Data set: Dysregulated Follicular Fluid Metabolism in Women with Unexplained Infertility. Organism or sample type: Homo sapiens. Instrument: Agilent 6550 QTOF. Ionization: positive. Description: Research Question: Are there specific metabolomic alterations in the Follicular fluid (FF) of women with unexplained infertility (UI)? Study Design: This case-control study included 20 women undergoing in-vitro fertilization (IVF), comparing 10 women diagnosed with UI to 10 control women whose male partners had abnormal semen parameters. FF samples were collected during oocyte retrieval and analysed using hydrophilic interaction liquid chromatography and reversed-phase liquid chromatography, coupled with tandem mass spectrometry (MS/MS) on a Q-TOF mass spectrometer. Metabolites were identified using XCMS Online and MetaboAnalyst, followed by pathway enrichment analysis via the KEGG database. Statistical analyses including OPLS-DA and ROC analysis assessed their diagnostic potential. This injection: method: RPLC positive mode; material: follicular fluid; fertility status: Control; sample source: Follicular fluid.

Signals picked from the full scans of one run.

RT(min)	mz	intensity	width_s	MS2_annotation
9.97	469.385	3.8e4	26
9.97	436.339	3.1e4	29
9.97	413.263	2.3e4	26
9.97	149.023	2.2e4	58
9.97	491.367	1.9e4	30
9.97	537.410	1.1e4	37
10.02	682.359	4.3e5	16
10.02	637.301	3.0e5	19
10.02	521.416	6.0e4	30
10.02	974.632	4.8e4	16
10.02	654.326	4.0e4	19
10.02	659.282	3.4e4	19
10.02	561.408	2.8e4	22
10.02	668.342	2.8e4	19
10.02	584.483	2.2e4	26
10.02	669.337	1.5e4	19
10.02	581.238	1.2e4	22
10.02	514.442	1.2e4	22
10.02	312.323	1.1e4	56
10.02	539.430	1.1e4	39
10.09	563.424	8.1e4	23
10.09	586.499	3.6e4	30
10.09	675.670	3.1e4	19
10.09	407.383	1.8e4	23
10.09	468.436	1.7e4	27
10.09	501.389	1.6e4	37
10.09	449.358	1.3e4	57
10.09	541.382	1.2e4	30
10.09	465.384	1.2e4	19
10.09	495.402	1.2e4	27
10.09	451.373	1.1e4	30
10.17	338.340	6.4e5	33
10.17	519.399	3.6e4	30
10.17	383.397	3.3e4	45
10.17	360.321	2.9e4	37
10.17	503.405	2.7e4	36
10.17	340.352	2.3e4	43
10.17	552.398	2.2e4	30
10.17	321.312	2.0e4	37
10.17	517.383	1.5e4	30
10.17	477.389	1.4e4	33
10.17	391.354	1.3e4	40
10.17	421.363	1.1e4	33
10.22	568.454	3.9e4	16
10.22	523.432	3.8e4	26
10.22	433.363	2.1e4	39
10.22	540.455	1.5e4	30
10.22	415.353	1.5e4	43
10.22	403.353	1.4e4	49
10.22	543.397	1.3e4	26
10.22	163.147	1.2e4	26
10.28	585.266	9.1e4	28
10.28	299.137	7.6e4	32
10.28	505.421	5.2e4	22
10.28	591.455	4.0e4	28
10.28	383.328	4.0e4	30
10.28	615.454	3.8e4	25
10.28	593.473	3.6e4	41
10.28	435.379	3.1e4	25
10.28	547.431	3.0e4	25
10.28	545.413	2.6e4	22
10.28	542.472	1.9e4	28
10.28	566.471	1.9e4	26
10.28	529.420	1.5e4	25
10.28	569.413	1.2e4	22
10.28	565.444	1.1e4	35
10.28	425.377	1.1e4	29
10.28	223.168	1.1e4	53
10.35	617.471	1.3e5	20
10.35	577.478	1.1e5	26
10.35	568.487	5.7e4	23
10.35	638.530	5.2e4	26
10.35	595.491	4.3e4	23
10.35	592.483	3.1e4	17
10.35	464.370	2.8e4	26
10.35	417.369	2.8e4	20
10.35	419.312	2.6e4	23
10.35	480.437	2.2e4	20
10.35	549.447	1.8e4	28
10.35	411.360	1.6e4	20
10.35	589.439	1.6e4	32
10.35	626.530	1.5e4	14
10.35	636.514	1.5e4	26
10.35	297.239	1.4e4	23
10.35	470.415	1.3e4	25
10.35	435.343	1.2e4	20
10.35	441.294	1.1e4	20
10.35	584.257	1.1e4	28
10.39	619.487	2.3e5	20
10.39	640.547	2.1e5	20
10.39	279.230	8.4e4	30
10.39	369.349	6.7e4	20	C27H45+
10.39	281.245	5.8e4	20
10.39	579.493	4.8e4	26
10.39	557.452	4.2e4	26
10.39	612.515	3.2e4	23
10.39	263.235	3.0e4	20
10.39	573.445	2.9e4	23
10.39	628.546	2.4e4	20
10.39	251.199	2.1e4	38
